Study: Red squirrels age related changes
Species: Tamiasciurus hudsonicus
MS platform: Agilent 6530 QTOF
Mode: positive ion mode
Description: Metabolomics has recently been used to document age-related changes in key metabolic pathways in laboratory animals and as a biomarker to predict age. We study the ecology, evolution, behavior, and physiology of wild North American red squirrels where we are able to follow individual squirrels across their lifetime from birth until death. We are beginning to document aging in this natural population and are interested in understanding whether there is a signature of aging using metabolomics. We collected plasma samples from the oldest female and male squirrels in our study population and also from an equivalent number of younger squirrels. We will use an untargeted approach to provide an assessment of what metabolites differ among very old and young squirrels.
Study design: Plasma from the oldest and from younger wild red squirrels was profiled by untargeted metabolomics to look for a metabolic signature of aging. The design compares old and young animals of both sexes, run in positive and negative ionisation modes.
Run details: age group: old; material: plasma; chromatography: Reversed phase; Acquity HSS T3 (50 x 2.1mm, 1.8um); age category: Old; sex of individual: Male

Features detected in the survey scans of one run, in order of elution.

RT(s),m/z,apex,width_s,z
1426,785.520,3.1e3,5,-
1426,782.528,2.7e3,3,-
1426,798.552,4.0e3,7,1
1426,848.575,3.9e3,5,1
1426,613.250,3.2e3,4,1
1426,803.522,2.8e3,5,-
1427,408.747,9.0e3,4,2
1427,101.965,7.0e3,41,-
1427,765.549,4.3e3,7,-
1427,858.485,4.0e3,4,1
1427,796.543,1.4e4,3,-
1427,766.546,3.8e3,7,1
1427,884.600,3.0e3,4,-
1427,868.505,2.8e3,5,1
1428,774.565,1.3e4,4,1
1428,743.570,1.2e4,6,1
1428,159.982,6.1e3,53,-
1428,380.266,4.8e3,3,2
1428,406.758,3.9e3,4,-
1428,721.585,1.5e4,4,1
1428,731.566,2.7e3,4,1
1429,126.986,3.9e3,29,-
1429,903.742,9.8e3,22,1
1429,176.953,3.9e3,24,-
1429,599.431,2.7e3,4,-
1430,901.727,1.0e4,22,1
1430,173.961,8.0e3,72,-
1430,127.957,1.1e4,52,-
1430,185.988,3.2e3,53,-
1430,739.563,2.7e3,4,1
1430,883.769,2.6e3,4,-
1431,749.555,3.0e3,10,-
1431,396.748,2.6e3,9,-
1431,769.505,3.2e3,3,1
1431,393.757,3.2e3,4,2
1431,559.897,2.7e3,3,-
1431,373.244,2.7e3,4,2
1431,773.522,2.7e3,3,-
1432,776.526,1.4e4,4,1
1432,741.551,5.9e3,3,-
1432,364.257,1.5e4,5,2
1432,850.538,9.8e3,3,1
1433,719.570,1.1e4,5,1
1434,727.572,1.3e4,4,1
1434,429.374,1.5e4,3,1
1434,369.352,1.3e4,9,1
1434,318.268,1.1e4,4,2
1434,169.125,1.0e4,4,2
1434,299.294,8.4e3,3,1
1434,338.781,5.4e3,3,-
1434,210.151,4.4e3,4,2
1434,321.276,4.0e3,4,-
1436,521.382,1.6e4,3,1
1436,421.754,1.3e4,4,2
1436,553.391,3.5e3,3,1
1436,827.027,2.6e3,4,-
1437,752.522,1.4e4,3,1
1437,884.488,4.7e3,8,1
1437,384.747,3.9e3,3,-
1437,613.249,8.7e3,7,1
1437,764.519,6.4e3,3,1
1437,814.531,5.2e3,3,2
1437,811.526,4.6e3,5,2
1437,861.496,3.6e3,3,-
1437,815.528,3.3e3,4,-
1437,820.520,3.2e3,3,2
1438,742.542,1.1e4,6,1
1438,500.315,8.9e3,5,1
1438,764.526,6.0e3,5,1
1439,418.742,1.5e4,5,2
1439,808.517,1.0e4,4,2
1439,337.166,5.0e3,5,-
1439,417.742,4.9e3,6,2
1439,715.574,4.1e3,3,1
1439,502.331,7.9e3,4,1
1439,419.741,7.2e3,5,2
1439,833.522,3.7e3,6,2
1439,335.154,3.3e3,5,1
1439,791.543,2.7e3,5,-
1440,864.507,6.2e3,7,1
1440,738.516,4.4e3,5,1
1440,769.559,3.8e3,5,-
1440,882.485,5.9e3,7,1
1440,921.482,4.2e3,7,1
1441,870.522,8.1e3,7,1
1441,615.263,7.5e3,6,1
1441,860.498,1.1e4,5,1
1441,167.008,3.6e3,9,-
1441,872.484,3.4e3,7,-
1441,126.985,3.1e3,15,-
1441,863.497,2.6e3,8,-
1442,671.575,1.3e4,3,1
1442,879.739,7.0e3,3,1
1442,901.725,3.2e3,3,1
1442,876.550,1.4e4,3,1
1442,878.727,5.2e3,4,-
1442,903.739,3.1e3,4,1
1442,446.761,2.9e3,3,-
1443,589.248,3.0e3,3,1
1444,761.032,4.8e3,5,2
1444,749.037,3.5e3,6,2
1444,752.036,3.3e3,6,2
1444,769.549,2.9e3,5,-
1444,764.043,2.9e3,3,1
1444,793.546,5.9e3,7,-
1444,399.763,4.9e3,6,2
1444,757.031,3.7e3,5,-
1444,759.550,2.8e3,6,-
1445,776.575,5.0e3,3,-
1445,380.252,1.4e4,5,2
1445,798.506,1.2e4,5,1
1445,731.532,1.1e4,4,2
1445,401.763,8.6e3,6,2
1445,381.251,6.4e3,6,2
1445,397.261,4.0e3,5,-
1445,731.033,3.9e3,4,-
1445,728.032,3.4e3,4,1
1446,400.764,1.7e4,6,2
1446,728.553,5.9e3,5,-
1446,724.045,5.8e3,3,2
1446,379.252,5.0e3,6,-
1446,749.534,3.3e3,6,-
1447,787.530,6.3e3,6,1
1447,786.041,4.8e3,4,2
1447,795.030,2.9e3,7,2
1447,434.761,7.2e3,4,2
1448,639.264,2.7e3,4,1
1448,790.536,1.1e4,4,1
1448,774.042,8.5e3,4,2
1448,777.050,4.4e3,3,2
1448,783.028,4.3e3,3,1
1448,526.331,3.0e3,4,1
1448,896.537,3.0e3,3,-
1448,403.753,2.8e3,3,2
1449,908.495,3.2e3,3,-
1449,947.497,2.6e3,3,1
1449,825.543,1.1e4,3,2
1449,431.748,7.1e3,4,2
1449,834.531,5.7e3,3,2
1449,361.168,4.5e3,3,1
1449,430.746,4.5e3,4,2
1449,890.522,3.1e3,4,1
1450,502.331,1.0e4,4,1
1450,816.550,3.3e3,3,-
1450,766.536,9.2e3,4,1
1450,800.532,7.6e3,3,2
1450,814.043,6.0e3,3,1
1450,810.550,4.6e3,4,-
1450,804.042,4.3e3,4,-
1450,810.024,4.3e3,5,-
1450,823.531,3.0e3,4,-
1454,740.534,8.2e3,5,1
1454,797.523,6.8e3,8,2
1454,788.535,1.4e4,6,2
1454,406.741,9.3e3,7,2
1454,775.528,8.9e3,6,2
1454,751.575,7.6e3,4,1
1454,762.532,4.2e3,5,1
1454,419.253,3.2e3,10,-
1454,790.551,2.7e3,7,-
1454,797.021,2.6e3,6,-
1455,751.570,8.0e3,5,1
1455,407.740,4.9e3,8,2
1455,384.272,3.3e3,4,2
1455,285.132,2.9e3,10,2
1455,405.740,2.9e3,6,2
1455,791.543,7.8e3,6,2
1455,337.165,4.5e3,12,-
1455,335.154,2.8e3,12,-
1456,142.990,3.9e3,9,-
1456,824.567,3.6e3,3,-
1456,159.983,3.5e3,9,-
1456,138.972,2.7e3,9,-
1456,145.955,1.2e4,9,1
1456,140.995,8.5e3,9,-
1456,127.957,6.9e3,8,-
1456,173.962,5.3e3,10,-
1456,615.264,5.3e3,5,-
1456,716.562,3.0e3,4,-
1456,846.536,2.9e3,4,-
1456,113.975,2.7e3,4,-
1457,99.969,1.0e4,9,-
1457,141.959,8.9e3,9,-
1457,794.566,8.3e3,5,1
1457,754.544,6.1e3,4,1
1457,182.969,4.6e3,9,-
1457,878.563,4.2e3,5,1
1457,866.521,3.9e3,10,1
1457,116.986,3.5e3,6,-
1457,909.539,3.4e3,8,1
1457,872.538,3.4e3,5,1
1457,862.512,3.1e3,4,1
1457,369.352,2.9e3,6,-
1457,174.959,2.8e3,6,-
1457,732.556,1.4e4,5,1
1457,857.584,4.9e3,7,-
1457,101.965,4.2e3,9,-
1457,884.498,3.2e3,7,1
1458,766.571,1.2e4,5,1
1458,727.575,1.0e4,4,1
